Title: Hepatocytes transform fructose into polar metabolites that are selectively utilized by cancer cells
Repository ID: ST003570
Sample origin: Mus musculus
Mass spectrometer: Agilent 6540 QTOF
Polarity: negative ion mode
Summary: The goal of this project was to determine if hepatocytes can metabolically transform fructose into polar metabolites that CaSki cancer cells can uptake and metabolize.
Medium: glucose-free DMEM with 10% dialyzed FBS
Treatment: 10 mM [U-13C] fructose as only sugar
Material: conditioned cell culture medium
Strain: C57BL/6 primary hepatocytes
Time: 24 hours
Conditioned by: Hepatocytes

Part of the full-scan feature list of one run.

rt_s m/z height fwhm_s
1251 131.974 7.3e2 11
1251 536.816 7.1e2 48
1252 185.081 2.0e3 57
1252 96.985 1.5e3 29
1252 979.681 6.8e2 12
1252 147.965 6.7e2 20
1252 1258.595 5.7e2 7
1253 966.342 7.7e2 21
1253 187.958 6.5e2 9
1253 373.869 6.2e2 11
1253 1155.943 6.2e2 16
1254 143.035 1.3e3 93
1254 95.981 1.0e3 46
1254 258.914 7.7e2 9
1254 707.769 7.1e2 13
1255 825.225 1.7e3 24
1255 134.973 8.4e2 12
1255 1004.667 6.0e2 17
1255 1226.614 5.9e2 12
1256 878.218 1.0e3 24
1257 426.847 1.1e3 65
1257 760.754 9.6e2 16
1257 284.274 9.6e2 26
1257 165.976 9.1e2 29
1257 324.891 8.3e2 13
1257 944.354 8.2e2 28
1257 273.927 8.0e2 16
1257 789.734 7.6e2 9
1258 971.684 6.0e2 8
1259 166.057 1.4e3 40
1259 343.901 1.1e3 58
1259 633.797 9.4e2 27
1259 273.931 9.3e2 14
1259 1037.149 8.2e2 5
1259 984.678 6.4e2 6
1259 494.970 6.2e2 9
1260 185.974 1.7e3 72
1260 350.880 8.5e2 12
1260 490.968 7.4e2 8
1260 288.971 6.8e2 17
1260 61.058 6.6e2 20
1260 896.045 5.9e2 8
1261 560.320 1.5e3 57
1261 666.787 1.1e3 33
1261 580.313 1.1e3 7
1261 898.214 1.0e3 29
1261 909.038 9.0e2 39
1261 330.907 8.3e2 15
1261 813.741 8.3e2 24
1261 1213.269 5.9e2 11
1262 123.971 1.6e3 10
1262 1071.971 8.3e2 12
1262 719.095 8.2e2 6
1262 590.819 7.0e2 22
1263 1098.660 1.2e3 76
1263 131.970 1.2e3 41
1263 116.938 8.9e2 6
1263 203.992 6.6e2 21
1263 655.284 6.1e2 9
1263 187.956 5.8e2 6
1264 866.722 1.0e3 36
1264 1118.649 6.5e2 41
1264 790.068 5.7e2 17
1264 1162.631 5.7e2 12
1265 1142.625 1.6e3 35
1265 284.269 9.2e2 12
1265 1076.664 8.4e2 37
1266 686.787 1.1e3 8
1266 878.716 8.9e2 37
1266 1076.650 6.8e2 15
1266 1155.959 6.5e2 27
1266 1191.270 6.3e2 7
1266 979.677 5.9e2 8
1266 1285.074 5.8e2 18
1267 931.027 1.2e3 26
1267 237.938 1.1e3 11
1267 898.210 1.1e3 56
1267 852.723 1.0e3 23
1267 364.881 9.1e2 17
1267 194.872 8.9e2 25
1267 1109.647 7.7e2 39
1267 966.678 6.2e2 14
1267 874.055 5.9e2 7
1267 1460.521 5.7e2 10
1268 1001.335 1.4e3 18
1268 324.885 8.9e2 18
1268 1109.629 6.7e2 12
1268 720.767 5.9e2 6
1269 732.092 1.6e3 13
1269 825.047 1.4e3 13
1269 186.975 1.3e3 54
1269 813.738 1.1e3 19
1269 284.276 9.4e2 8
1269 227.204 7.6e2 7
1269 1004.165 6.8e2 10
1269 909.372 5.9e2 14
1270 250.943 1.5e3 56
1270 739.771 1.2e3 15
1270 99.044 1.1e3 51
1271 979.347 1.3e3 38
1271 1195.603 9.2e2 78
1271 1222.604 8.1e2 85
1271 760.764 7.5e2 14
1271 979.688 7.3e2 12
1271 338.918 7.0e2 7
1271 449.864 6.8e2 41
1272 944.028 1.4e3 49
1272 845.728 9.0e2 61
1272 873.712 7.5e2 19
1272 536.822 6.0e2 19
1272 1177.941 5.7e2 15
1273 182.989 1.5e3 11
1273 633.796 1.1e3 10
1273 1014.988 8.9e2 14
1273 280.987 8.4e2 8
1273 895.709 7.6e2 36
1273 134.974 6.9e2 14
1274 789.409 1.8e3 79
1274 873.383 1.7e3 73
1274 123.972 1.6e3 5
1274 898.715 1.1e3 30
1274 951.201 8.1e2 37
1274 767.755 6.7e2 9
1274 490.968 6.6e2 8
1274 707.774 5.8e2 21
1275 237.936 1.3e3 14
1275 845.238 1.2e3 9
1275 1038.667 1.0e3 69
1275 1004.174 6.6e2 7
1275 754.765 5.7e2 9
1276 772.250 1.6e3 45
1276 580.818 8.9e2 64
1276 719.086 8.2e2 10
1276 971.692 7.3e2 10
1276 817.406 7.2e2 5
1276 601.814 6.7e2 13
1277 1258.589 6.2e2 28
1277 966.348 5.9e2 5
1278 984.178 1.1e3 70
1278 789.746 1.0e3 9
1278 269.959 9.3e2 17
1278 1226.605 7.5e2 22
1278 1182.632 6.2e2 9
1278 122.001 5.9e2 8
1279 683.446 1.8e3 54
1279 1003.669 1.7e3 10
1279 368.040 1.4e3 12
1279 1117.649 8.8e2 66
1279 1001.684 6.7e2 16
1279 1162.630 6.6e2 31
1279 350.873 6.6e2 4
1279 944.362 5.9e2 13
1279 1163.616 5.8e2 20
1279 1179.117 5.6e2 12
1280 99.043 1.1e3 18
1280 898.725 8.2e2 11
1280 294.185 7.3e2 9
1280 1354.554 6.9e2 25
1280 888.037 6.0e2 10
1280 238.932 5.9e2 7
1280 1057.161 5.7e2 18
1282 182.935 8.4e2 7
1282 1107.302 8.1e2 47
1282 760.769 7.6e2 5
1282 1037.314 7.6e2 11
1282 1118.662 5.6e2 15
1283 931.194 1.3e3 57
1283 845.225 1.2e3 11
1283 1085.313 1.0e3 61
1283 1109.635 8.1e2 13
1284 825.410 9.9e2 11
1284 760.754 8.6e2 9
1284 1099.650 6.1e2 27
1285 280.984 1.0e3 8
1285 1016.690 8.8e2 31
1285 790.073 6.2e2 15
1285 1078.660 6.1e2 7
1285 1001.664 6.0e2 14
1286 732.098 1.6e3 35
1286 134.974 1.1e3 12
1286 256.243 1.0e3 11
1286 1037.158 9.9e2 28
1286 338.907 7.3e2 28
1286 61.058 6.9e2 8
1286 330.910 6.8e2 7
1286 1131.631 6.3e2 8
1287 1089.643 1.4e3 62
1287 666.785 1.4e3 30
1287 580.315 1.3e3 38
1287 1001.349 1.1e3 7
1287 237.938 1.1e3 7
1287 792.744 9.9e2 71
1287 324.982 9.3e2 24
1287 95.980 8.8e2 5
1287 338.913 7.7e2 13
1287 59.002 7.7e2 44
1287 1179.126 6.5e2 7
1287 149.004 5.6e2 15
1288 825.047 1.5e3 11
1288 979.669 6.4e2 11
1288 789.752 6.4e2 13
1288 1090.136 6.1e2 7
1288 203.990 6.1e2 8
1289 1071.986 1.2e3 56
1289 739.760 1.1e3 15
1289 972.681 9.1e2 19
1289 456.835 6.5e2 9
1289 817.406 6.4e2 13
1289 590.820 6.3e2 31
1289 417.850 5.9e2 13
1290 123.972 1.6e3 23
1290 1109.652 7.6e2 16
1290 416.845 6.7e2 10
1290 1275.089 6.1e2 4
1291 364.879 8.8e2 18
1291 1131.618 6.4e2 7
1291 1057.662 6.4e2 34
1292 548.843 9.5e2 19
1292 178.846 6.3e2 7
1293 196.939 7.6e2 10
1294 250.947 1.3e3 15
1294 838.390 7.9e2 30
1294 971.700 7.6e2 18
1294 655.294 6.8e2 19
1294 182.930 6.5e2 9
1295 910.716 1.1e3 35
1295 348.093 9.3e2 9
1295 1036.987 8.5e2 18
1295 449.859 7.7e2 15
1296 878.213 1.2e3 51
1296 1015.689 9.7e2 12
1296 1037.163 9.0e2 7
1296 719.089 8.9e2 6
1296 165.976 8.7e2 11
1296 1226.602 7.6e2 21
1296 461.909 7.2e2 13
1296 1184.622 6.1e2 5
1296 373.870 5.8e2 11
1297 1015.684 1.4e3 69
1297 230.982 1.2e3 10
1297 1071.971 1.1e3 10
1297 324.978 1.1e3 16
1297 696.778 8.8e2 12
1297 760.751 8.1e2 11
1297 494.977 6.9e2 20
1297 860.723 6.7e2 9
1297 1118.650 6.3e2 12
1298 277.928 1.5e3 14
1298 825.040 1.3e3 13
1298 898.221 1.0e3 8
1298 343.898 9.5e2 10
1298 1195.608 9.0e2 16
1298 134.974 8.4e2 17
1298 895.713 8.3e2 7
1298 1090.161 6.2e2 8
1299 1155.945 8.1e2 24
1299 99.046 7.9e2 7
1299 984.179 7.4e2 14
1299 325.186 6.5e2 15
1299 852.724 6.1e2 14
1299 135.950 5.6e2 7
1300 931.026 1.2e3 18
1300 258.916 7.3e2 13
1300 1076.664 6.5e2 18
1300 951.695 6.2e2 5
1300 720.770 6.1e2 8
1301 1085.328 7.8e2 10
1301 182.934 6.3e2 11
1301 789.737 5.7e2 4
1302 860.399 6.8e2 22
1302 754.415 6.1e2 16
1303 328.912 1.3e3 8
1303 95.982 9.6e2 17
1303 803.066 7.2e2 6
1303 309.953 5.9e2 7
1304 746.757 5.6e2 4
1305 696.787 7.5e2 7
1305 895.705 6.8e2 6
1305 1004.168 5.6e2 8
1305 294.189 5.6e2 10
1306 931.191 1.0e3 14
1306 686.781 9.2e2 7
1306 1301.578 8.5e2 13
1306 951.183 6.9e2 18
1306 1179.116 5.7e2 12
1307 230.987 9.8e2 6
1307 789.748 8.9e2 12
1307 131.967 8.1e2 10
1308 1038.659 8.6e2 9
1309 1015.014 7.6e2 7
1310 719.097 8.1e2 9
1310 111.002 6.9e2 5
1311 95.985 7.5e2 5
1311 1155.957 7.1e2 23
1311 1184.614 6.0e2 15
1312 449.861 6.3e2 6
1313 338.912 7.6e2 10
1314 1177.939 7.5e2 32
